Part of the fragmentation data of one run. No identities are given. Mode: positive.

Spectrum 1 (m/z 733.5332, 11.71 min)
733.533	100%
184.071	5%
177.174	1%
494.815	1%
461.248	1%
715.261	1%
388.691	1%
536.647	1%
731.806	1%
291.191	1%
405.232	1%
427.296	1%
259.113	1%
442.191	1%
125.093	1%
162.113	1%
622.544	1%
185.071	1%
189.048	1%
307.135	1%
385.929	1%
558.310	1%
457.235	1%
394.205	1%
475.967	1%
607.372	1%
730.648	1%
649.573	1%

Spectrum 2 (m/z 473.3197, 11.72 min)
473.319	100%
251.047	33%
307.102	23%
363.168	19%
333.186	19%
470.314	12%
429.267	10%
133.087	9%
364.172	8%
289.158	8%
334.189	8%
213.050	7%
303.987	7%
347.171	7%
385.269	7%
134.085	7%
223.941	7%
289.190	7%
329.950	7%
465.814	7%
175.011	7%
427.226	7%
166.087	7%
304.125	7%
169.046	6%
177.108	6%
199.030	6%
215.906	6%

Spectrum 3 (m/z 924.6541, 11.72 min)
924.654	100%
571.472	3%
717.751	3%
243.138	3%
799.432	3%
922.901	2%
411.926	2%
785.388	2%
333.066	2%
567.942	2%
849.591	2%
576.029	2%
866.663	2%
922.004	2%
117.089	2%
131.106	2%
221.139	2%
301.207	2%
603.308	2%
663.483	2%
177.111	2%
281.190	2%
765.467	2%
264.267	2%
276.960	2%
759.211	2%
922.820	2%
472.772	2%

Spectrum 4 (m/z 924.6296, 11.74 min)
924.630	100%
921.966	6%
620.576	3%
374.794	3%
712.301	3%
694.284	2%
922.957	2%
366.136	2%
643.350	2%
219.166	2%
638.273	2%
498.275	2%
535.842	2%
921.611	2%
921.897	2%
294.032	2%
718.500	2%
864.600	2%
304.263	2%
406.319	2%
477.274	2%
553.333	2%
921.448	2%
231.110	2%
403.192	2%
427.059	2%
480.229	2%
494.873	2%

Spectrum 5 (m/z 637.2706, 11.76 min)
581.211	100%
337.005	46%
393.064	43%
525.151	36%
637.271	31%
582.215	28%
526.152	14%
147.109	10%
469.091	9%
583.215	8%
239.034	7%
394.066	6%
338.009	5%
470.096	4%
295.095	3%
161.122	3%
527.159	3%
351.156	3%
260.980	2%
163.004	2%
526.230	2%

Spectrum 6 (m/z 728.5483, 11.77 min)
257.234	100%
213.212	48%
177.103	47%
169.186	31%
301.262	25%
728.550	24%
117.087	21%
403.319	21%
131.098	19%
113.126	17%
345.280	15%
221.117	14%
258.237	14%
235.151	14%
364.305	14%
421.314	13%
89.057	12%
637.259	12%
363.286	12%
659.250	11%
410.866	10%
433.150	10%
158.901	10%
365.876	10%
135.099	9%
302.263	9%
215.220	9%
157.112	9%

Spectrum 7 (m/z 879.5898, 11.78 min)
879.590	100%
518.099	1%
516.964	1%
865.412	1%
109.016	1%
612.286	1%
613.955	1%
802.292	1%
280.124	1%
665.665	1%
824.474	1%
187.129	1%
257.228	1%
504.320	1%
161.107	1%
259.077	1%
429.167	1%
177.108	1%
305.974	1%
344.134	1%
503.227	1%
749.159	1%
230.135	1%
331.136	1%
345.208	1%
592.979	1%
713.066	1%
202.098	1%

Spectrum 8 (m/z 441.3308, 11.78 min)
441.329	100%
289.143	16%
116.959	8%
233.072	7%
298.957	7%
163.074	7%
240.070	7%
209.077	6%
267.943	6%
203.051	6%
145.090	6%
273.960	6%
429.270	6%
112.999	6%
152.149	6%
403.209	6%
157.005	6%
315.144	6%
408.910	6%
270.765	5%
166.094	5%
290.142	5%
133.059	5%
385.317	5%
158.030	5%
213.212	5%
131.965	5%
361.003	5%

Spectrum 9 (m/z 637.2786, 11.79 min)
581.219	100%
337.009	42%
525.157	41%
393.070	41%
582.223	35%
637.277	29%
526.162	17%
147.110	13%
394.074	11%
583.223	9%
338.013	8%
469.098	8%
239.037	5%
413.036	4%
449.122	4%
141.067	3%
260.983	3%
169.068	3%
181.023	3%
295.098	2%
148.116	2%
355.021	2%
582.319	2%
301.130	2%
470.097	2%
581.323	2%
339.012	2%

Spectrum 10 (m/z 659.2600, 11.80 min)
659.261	100%
391.145	13%
583.210	12%
233.895	9%
494.135	9%
225.079	8%
391.913	8%
335.099	8%
419.718	8%
165.993	8%
333.264	7%
181.945	7%
488.794	7%
319.142	7%
351.233	7%
378.895	7%
616.009	7%
280.204	7%
283.160	7%
176.963	7%
392.141	7%
602.707	7%
623.669	7%
219.900	7%
410.891	7%
491.276	7%
639.278	7%
423.685	6%

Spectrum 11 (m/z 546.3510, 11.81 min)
546.351	100%
543.401	22%
544.405	18%
174.082	13%
333.180	12%
155.092	10%
177.105	9%
440.981	9%
148.018	9%
398.841	9%
302.961	8%
421.283	8%
122.058	8%
196.985	8%
381.675	8%
381.826	8%
165.108	8%
371.086	8%
233.169	8%
477.253	8%
494.002	8%
306.145	7%
366.071	7%
377.191	7%
399.254	7%
486.498	7%
124.083	7%
371.231	7%

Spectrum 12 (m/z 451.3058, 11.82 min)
451.305	100%
169.024	43%
289.157	38%
404.696	31%
102.064	27%
371.838	25%
374.892	24%
410.761	22%
294.197	22%
113.001	22%
210.943	22%
139.066	21%
359.241	21%
243.076	21%
255.891	21%
327.183	21%
341.299	21%
345.184	21%
370.831	21%
189.865	21%
180.062	20%
449.222	20%
170.006	20%
313.199	20%
448.292	20%
331.200	19%
193.012	19%
241.214	19%

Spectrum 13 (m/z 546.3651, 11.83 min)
546.363	100%
543.414	56%
544.418	41%
133.082	13%
421.231	13%
333.180	10%
413.295	9%
433.266	8%
543.859	8%
469.989	8%
543.492	7%
287.148	7%
190.996	7%
255.722	7%
401.213	7%
117.095	7%
266.161	7%
230.950	6%
465.672	6%
177.110	6%
477.317	6%
164.105	6%
375.188	6%
377.215	6%
289.161	6%
319.011	6%
429.324	6%
264.028	5%

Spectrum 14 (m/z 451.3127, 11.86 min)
451.309	100%
289.161	22%
407.297	16%
185.116	15%
145.906	14%
149.008	14%
243.085	14%
341.298	14%
237.003	13%
189.010	13%
125.130	13%
436.381	13%
194.936	13%
439.742	13%
98.983	12%
173.987	12%
213.041	12%
305.167	12%
239.030	12%
385.696	12%
448.803	12%
184.017	12%
333.192	12%
162.051	11%
203.104	11%
328.136	11%
346.187	11%
191.023	10%

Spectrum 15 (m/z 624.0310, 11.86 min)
622.029	100%
540.004	14%
477.988	6%
558.015	6%
393.969	3%
624.032	3%
475.991	3%
455.985	3%

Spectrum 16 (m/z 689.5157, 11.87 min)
689.515	100%
378.693	1%
451.816	1%
637.204	1%
347.183	1%
590.679	1%
576.351	1%
623.063	1%
444.809	1%
562.916	1%
387.079	1%
649.262	1%
256.970	1%
128.154	1%
180.059	1%
667.029	1%
209.134	1%
507.270	1%
533.119	1%
563.420	1%
559.709	1%
175.129	1%
601.579	1%
133.086	1%
424.750	1%
544.566	1%
636.767	1%
185.939	1%

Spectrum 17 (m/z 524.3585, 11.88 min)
524.359	100%
333.185	11%
377.210	10%
213.183	5%
365.751	5%
199.006	5%
189.009	5%
213.117	5%
433.238	5%
228.924	5%
292.780	5%
71.029	5%
103.074	5%
144.075	4%
177.121	4%
289.163	4%
393.203	4%
273.166	4%
401.286	4%
312.819	4%
256.973	4%
521.847	4%
243.942	4%
349.011	4%
399.274	4%
163.014	4%
395.264	4%
446.874	4%

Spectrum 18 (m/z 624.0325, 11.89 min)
622.029	100%
540.005	12%
477.987	5%
558.014	4%
393.971	3%
624.032	3%
475.993	3%
455.986	2%
413.975	2%

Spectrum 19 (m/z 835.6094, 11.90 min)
835.610	100%
184.071	4%
169.197	2%
410.738	1%
337.284	1%
697.525	1%
127.149	1%
558.341	1%
569.153	1%
688.493	1%
161.111	1%
171.195	1%
198.087	1%
201.123	1%
302.273	1%
709.493	1%
377.850	1%
558.853	1%
259.260	1%
723.481	1%
650.139	1%
684.873	1%
763.372	1%
185.078	1%
189.149	1%
446.021	1%
211.099	1%
502.857	1%

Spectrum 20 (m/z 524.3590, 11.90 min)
524.359	100%
333.188	14%
289.161	13%
377.216	11%
375.203	7%
493.270	6%
385.259	6%
513.584	5%
411.354	5%
129.092	5%
178.993	5%
371.244	5%
102.067	4%
326.163	4%
134.090	4%
332.183	4%
274.979	4%
344.082	4%
433.371	4%
327.938	4%
405.790	4%
142.941	3%
192.019	3%
257.247	3%
276.140	3%
434.228	3%
441.783	3%
487.325	3%

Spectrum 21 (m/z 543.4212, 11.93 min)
543.421	100%
333.187	3%
345.016	2%
184.897	2%
152.061	2%
421.005	2%
132.995	2%
139.819	2%
407.369	2%
102.065	2%
472.333	2%
286.293	2%
326.992	2%
537.414	2%
249.132	2%
261.891	2%
457.314	2%
130.980	2%
301.207	2%
523.725	2%
537.778	2%
260.131	2%
205.029	2%
416.267	2%
478.301	2%
359.241	2%
129.984	1%
173.007	1%

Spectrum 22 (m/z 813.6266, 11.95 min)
301.275	100%
257.244	66%
184.072	62%
169.196	60%
177.112	48%
213.221	41%
221.138	37%
175.131	27%
131.070	25%
133.086	23%
97.097	22%
134.090	22%
302.276	22%
113.129	21%
127.151	19%
378.191	16%
130.097	15%
161.117	14%
186.081	14%
129.093	13%
811.119	13%
162.974	13%
258.004	13%
285.275	13%
301.211	13%
135.100	12%
158.839	12%
170.200	12%

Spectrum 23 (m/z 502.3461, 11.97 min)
502.348	100%
499.396	17%
333.186	15%
133.085	9%
389.215	9%
500.429	8%
385.256	7%
289.160	6%
131.070	6%
139.073	6%
459.846	6%
379.235	5%
171.034	5%
301.145	5%
203.978	5%
355.255	5%
149.134	5%
500.393	5%
177.112	5%
353.792	5%
429.285	5%
455.733	5%
64.061	5%
192.907	5%
213.225	5%
500.471	5%
243.883	4%
396.732	4%

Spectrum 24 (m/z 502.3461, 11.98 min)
502.348	100%
499.400	18%
333.185	13%
500.407	12%
289.163	12%
499.351	11%
102.068	7%
302.959	7%
342.940	7%
331.208	7%
290.167	6%
472.303	6%
389.244	6%
134.095	6%
466.030	6%
126.929	6%
203.107	6%
63.910	5%
89.063	5%
177.131	5%
139.113	5%
255.154	5%
334.187	5%
151.009	5%
239.301	5%
288.970	5%
326.878	5%
122.050	5%

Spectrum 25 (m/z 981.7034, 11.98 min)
981.703	100%
170.201	3%
467.116	3%
539.356	3%
957.621	3%
149.127	3%
286.135	3%
324.807	3%
131.087	3%
111.122	3%
569.690	3%
336.175	3%
620.189	3%
523.647	3%
354.233	3%
753.682	3%
203.025	3%
748.920	3%
782.671	3%
171.109	2%
215.223	2%
177.115	2%
257.244	2%
383.451	2%
92.060	2%
878.635	2%
333.262	2%
619.605	2%

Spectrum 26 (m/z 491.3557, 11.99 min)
333.187	100%
117.090	31%
389.209	24%
331.171	22%
255.154	22%
334.192	21%
133.086	20%
307.109	20%
177.110	19%
399.274	19%
290.161	18%
429.286	17%
289.160	16%
268.951	14%
367.691	14%
169.199	14%
175.113	13%
331.226	13%
363.177	12%
403.235	12%
471.360	12%
206.941	12%
246.138	12%
253.053	12%
139.075	11%
335.190	11%
374.747	11%
341.231	11%

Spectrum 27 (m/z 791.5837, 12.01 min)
791.583	100%
184.074	21%
605.551	6%
789.609	2%
265.265	2%
789.689	2%
137.134	1%
168.044	1%
716.483	1%
787.868	1%
93.068	1%
524.070	1%
185.075	1%
400.199	1%
404.354	1%
111.116	1%
738.626	1%
339.284	1%
394.928	1%
301.193	1%
166.071	1%
695.851	1%
113.079	1%
149.117	1%
193.786	1%
689.980	1%
766.379	1%
187.071	1%

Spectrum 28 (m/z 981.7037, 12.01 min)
981.702	100%
972.645	3%
422.904	3%
579.022	3%
658.707	3%
117.090	3%
799.262	2%
215.130	2%
315.200	2%
565.437	2%
680.645	2%
978.605	2%
975.319	2%
233.184	2%
617.444	2%
776.936	2%
365.884	2%
336.077	2%
386.199	2%
623.003	2%
535.408	2%
911.610	2%
162.905	2%
285.282	2%
584.593	2%
616.121	2%
238.174	2%
371.215	2%

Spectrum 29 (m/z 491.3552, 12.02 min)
333.188	100%
289.167	57%
389.211	34%
443.296	19%
245.135	19%
421.711	19%
399.273	18%
371.238	17%
421.238	17%
368.678	17%
177.112	15%
390.215	15%
472.325	14%
169.199	14%
385.265	14%
396.692	14%
161.113	13%
221.139	13%
411.076	13%
425.816	13%
117.092	12%
226.152	12%
377.854	12%
371.027	12%
273.162	12%
406.695	12%
399.718	12%
489.301	12%

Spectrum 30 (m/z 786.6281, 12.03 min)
184.072	100%
257.245	30%
301.272	14%
605.551	13%
258.250	11%
786.621	10%
177.112	9%
185.077	9%
285.277	8%
169.191	7%
161.114	7%
251.188	7%
403.337	6%
131.107	5%
117.091	5%
236.159	5%
151.929	5%
293.195	5%
572.535	4%
486.890	4%
354.293	4%
111.113	4%
120.094	4%
196.164	4%
117.036	4%
175.131	4%
316.153	4%
564.265	4%

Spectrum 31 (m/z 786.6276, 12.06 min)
184.073	100%
257.246	24%
177.112	22%
175.132	16%
169.193	15%
301.275	13%
185.077	13%
258.253	11%
259.251	8%
605.544	8%
786.629	8%
213.224	7%
117.091	7%
603.528	6%
219.159	6%
131.107	6%
235.155	6%
285.279	5%
113.131	5%
215.226	5%
161.113	4%
286.273	4%
484.056	4%
506.348	4%
89.075	4%
467.456	4%
670.467	4%
175.094	4%

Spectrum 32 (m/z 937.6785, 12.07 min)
937.678	100%
249.179	2%
118.101	2%
731.474	2%
151.077	2%
719.301	2%
204.081	2%
253.063	2%
933.728	2%
129.101	2%
161.114	2%
600.419	2%
170.193	2%
141.167	2%
159.094	2%
227.057	2%
834.065	2%
707.080	2%
597.909	2%
333.215	2%
696.694	2%
798.545	2%
176.133	2%
184.079	2%
213.227	2%
533.156	2%
406.038	2%
190.894	2%

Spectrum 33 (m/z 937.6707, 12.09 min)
937.672	100%
301.319	2%
817.086	2%
350.146	2%
117.093	2%
177.112	2%
502.346	2%
118.092	2%
161.131	2%
133.085	2%
184.891	2%
206.197	2%
924.802	2%
190.902	1%
257.247	1%
393.974	1%
427.295	1%
138.052	1%
134.087	1%
864.856	1%
913.142	1%
206.051	1%
412.175	1%
561.889	1%
175.131	1%
176.089	1%
186.079	1%
337.271	1%

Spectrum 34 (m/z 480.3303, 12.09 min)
480.328	100%
289.160	19%
290.161	9%
364.173	7%
203.106	7%
279.980	7%
111.121	6%
236.033	6%
257.077	6%
343.222	6%
445.273	6%
383.230	6%
400.265	6%
144.076	5%
461.268	5%
277.064	5%
477.830	5%
201.030	5%
371.231	5%
386.252	5%
436.814	5%
292.976	5%
301.119	5%
395.770	5%
152.981	5%
174.981	5%
175.128	5%
335.179	5%

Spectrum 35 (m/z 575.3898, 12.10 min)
575.389	100%
419.210	10%
189.990	9%
294.707	8%
377.216	8%
333.180	8%
573.384	8%
335.299	8%
273.174	7%
175.133	7%
350.701	7%
313.195	7%
255.064	7%
164.917	7%
289.163	6%
309.381	6%
410.349	6%
457.306	6%
517.065	6%
560.467	6%
389.254	6%
209.973	6%
331.119	6%
101.099	6%
182.029	6%
498.699	6%
301.135	6%
493.241	6%

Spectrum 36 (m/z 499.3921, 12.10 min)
499.392	100%
333.183	6%
289.158	6%
369.331	5%
203.109	4%
426.207	4%
497.278	4%
315.102	3%
378.200	3%
171.098	3%
270.928	3%
497.325	3%
337.158	3%
121.970	3%
313.274	3%
403.868	3%
184.067	3%
184.891	3%
245.928	3%
270.885	3%
206.994	3%
235.047	3%
427.295	3%
151.969	2%
173.006	2%
189.003	2%
210.071	2%
478.807	2%

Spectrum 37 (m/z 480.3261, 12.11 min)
480.325	100%
289.158	23%
377.213	9%
329.996	8%
323.217	8%
185.046	8%
377.258	8%
214.226	7%
169.197	7%
361.179	7%
277.254	7%
361.209	7%
177.105	7%
184.881	7%
273.168	7%
290.932	7%
478.307	7%
158.115	7%
406.248	7%
306.974	7%
137.125	6%
197.931	6%
198.936	6%
343.841	6%
356.240	6%
282.936	6%
341.295	6%
449.244	6%

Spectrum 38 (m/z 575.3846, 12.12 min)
575.383	100%
377.210	16%
333.187	14%
290.163	13%
271.148	9%
572.040	8%
113.025	8%
367.188	8%
440.328	8%
573.497	8%
310.158	8%
336.976	7%
133.082	7%
550.862	7%
94.074	7%
186.115	7%
333.159	7%
189.072	7%
394.670	7%
158.958	6%
251.912	6%
310.838	6%
409.074	6%
179.070	6%
282.989	6%
477.258	6%
144.073	6%
232.126	6%

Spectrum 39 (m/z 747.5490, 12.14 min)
747.550	100%
184.072	11%
571.032	3%
377.194	2%
323.262	2%
407.272	2%
236.949	2%
117.089	2%
271.101	2%
510.970	2%
337.303	2%
233.886	2%
442.159	2%
516.295	2%
267.262	2%
180.882	2%
191.126	2%
211.022	2%
321.230	2%
177.082	2%
367.014	2%
455.135	2%
368.146	2%
159.093	2%
409.172	2%
480.333	2%
176.134	2%
332.193	2%

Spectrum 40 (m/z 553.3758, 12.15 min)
553.375	100%
377.215	34%
359.207	14%
333.186	14%
146.099	8%
131.070	8%
322.962	8%
447.345	8%
132.007	8%
177.106	7%
215.056	7%
497.275	7%
233.070	7%
331.169	7%
109.075	7%
515.135	7%
135.094	7%
393.200	7%
174.988	7%
199.153	7%
144.076	6%
257.105	6%
354.215	6%
358.146	6%
550.612	6%
229.036	6%
429.103	6%
495.568	6%

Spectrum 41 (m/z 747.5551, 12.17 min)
747.557	100%
184.073	7%
425.281	2%
301.276	2%
97.103	1%
407.281	1%
425.196	1%
170.197	1%
115.002	1%
145.000	1%
369.359	1%
311.252	1%
321.206	1%
647.961	1%
405.133	1%
491.074	1%
211.015	1%
701.694	1%
387.325	1%
510.180	1%
322.179	1%
181.007	1%
349.903	1%
487.855	1%
489.098	1%
450.359	1%
463.313	1%
501.182	1%

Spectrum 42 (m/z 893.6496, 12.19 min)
893.650	100%
891.837	1%
783.332	1%
151.082	1%
258.248	1%
265.111	1%
365.849	1%
343.257	1%
414.290	1%
753.518	1%
781.341	1%
191.103	1%
766.334	1%
891.384	1%
204.080	1%
271.047	1%
618.224	1%
750.187	1%
127.141	1%
700.941	1%
722.534	1%
175.132	1%
875.385	1%
827.464	1%
107.976	1%
307.107	1%
476.363	1%
592.283	1%

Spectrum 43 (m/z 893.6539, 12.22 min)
893.655	100%
302.270	1%
177.111	1%
111.122	1%
361.170	1%
133.098	1%
889.695	1%
169.202	1%
546.277	1%
103.121	1%
223.145	1%
129.088	1%
330.309	1%
892.148	1%
301.272	1%
551.376	1%
833.115	1%
240.157	1%
257.277	1%
892.088	1%
356.201	1%
464.227	1%
524.063	1%
488.661	1%
636.739	1%
786.075	1%
891.554	1%
301.139	1%

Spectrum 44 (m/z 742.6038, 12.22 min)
301.278	100%
169.197	72%
213.221	70%
175.133	40%
359.317	39%
191.130	32%
302.278	31%
184.070	30%
257.248	25%
135.117	23%
742.596	22%
371.159	21%
383.144	21%
353.255	19%
133.087	19%
228.949	19%
439.310	19%
351.207	18%
327.799	18%
438.702	18%
360.323	18%
681.421	18%
114.139	18%
250.166	18%
360.076	18%
395.151	18%
413.722	18%
551.185	17%

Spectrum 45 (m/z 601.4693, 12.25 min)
601.469	100%
371.234	3%
124.086	3%
177.110	3%
102.026	3%
95.107	3%
233.178	3%
570.460	3%
386.266	3%
486.694	3%
133.088	2%
190.907	2%
272.696	2%
123.057	2%
184.891	2%
272.197	2%
436.905	2%
558.019	2%
131.032	2%
191.179	2%
254.801	2%
430.278	2%
501.686	2%
562.809	2%
191.143	2%
192.219	2%
102.067	2%
330.257	2%

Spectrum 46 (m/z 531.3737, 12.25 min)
531.375	100%
333.191	16%
389.223	12%
133.087	8%
289.166	7%
529.420	7%
363.178	6%
529.665	6%
396.867	5%
492.826	5%
175.135	5%
214.881	5%
273.172	5%
405.746	5%
429.281	5%
502.515	5%
447.293	5%
111.073	5%
257.132	5%
387.177	5%
399.280	5%
478.319	5%
155.095	5%
477.268	5%
157.123	5%
171.106	5%
337.189	5%
359.732	5%

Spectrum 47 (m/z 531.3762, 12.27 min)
531.374	100%
333.192	13%
289.163	12%
334.198	6%
389.212	6%
399.289	6%
429.040	6%
529.455	6%
437.036	5%
133.108	4%
348.783	4%
133.088	4%
413.284	4%
186.127	4%
486.696	4%
293.994	4%
333.241	4%
134.039	4%
195.099	4%
229.169	4%
243.167	4%
345.154	4%
255.153	4%
302.286	4%
341.997	4%
529.411	4%
505.342	3%
489.279	3%

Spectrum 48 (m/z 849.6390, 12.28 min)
849.639	100%
116.980	3%
284.823	2%
184.114	2%
664.972	2%
404.356	2%
835.434	2%
217.205	2%
626.079	2%
609.513	2%
645.510	2%
309.143	2%
369.350	2%
480.332	2%
807.558	2%
69.979	2%
630.608	2%
307.158	2%
549.252	2%
562.930	2%
184.076	2%
327.206	2%
426.200	2%
654.170	2%
667.178	2%
429.168	2%
568.120	2%
700.179	2%

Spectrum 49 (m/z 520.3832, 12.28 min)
333.191	100%
289.168	57%
421.245	28%
399.277	22%
331.179	21%
334.194	21%
177.115	20%
443.305	19%
389.217	18%
400.280	18%
133.090	16%
371.242	16%
377.221	15%
402.177	14%
250.965	14%
274.949	14%
301.272	14%
353.043	13%
298.994	13%
385.260	13%
261.892	12%
279.930	12%
136.082	12%
337.983	12%
276.941	11%
229.060	11%
317.981	11%
415.275	11%

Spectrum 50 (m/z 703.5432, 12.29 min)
703.542	100%
184.077	3%
170.001	3%
338.194	2%
137.992	2%
588.372	2%
375.230	2%
627.457	2%
377.304	2%
46.976	2%
366.742	2%
565.711	2%
700.000	2%
680.283	2%
185.081	2%
184.892	2%
525.636	2%
545.750	2%
150.067	2%
519.275	2%
561.144	2%
177.171	2%
637.124	2%
701.736	2%
598.575	2%
701.266	2%
157.988	1%
450.759	1%

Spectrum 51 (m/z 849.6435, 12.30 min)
849.642	100%
258.256	2%
350.289	1%
175.138	1%
846.267	1%
847.071	1%
358.970	1%
845.697	1%
790.994	1%
521.581	1%
187.076	1%
424.013	1%
129.090	1%
274.187	1%
649.939	1%
701.160	1%
459.160	1%
301.284	1%
169.197	1%
254.816	1%
388.174	1%
200.080	1%
282.143	1%
417.960	1%
845.643	1%
847.991	1%
241.253	1%
325.222	1%

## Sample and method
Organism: Homo sapiens
Mass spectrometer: maXis
This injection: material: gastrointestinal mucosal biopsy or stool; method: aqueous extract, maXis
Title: Human dataset
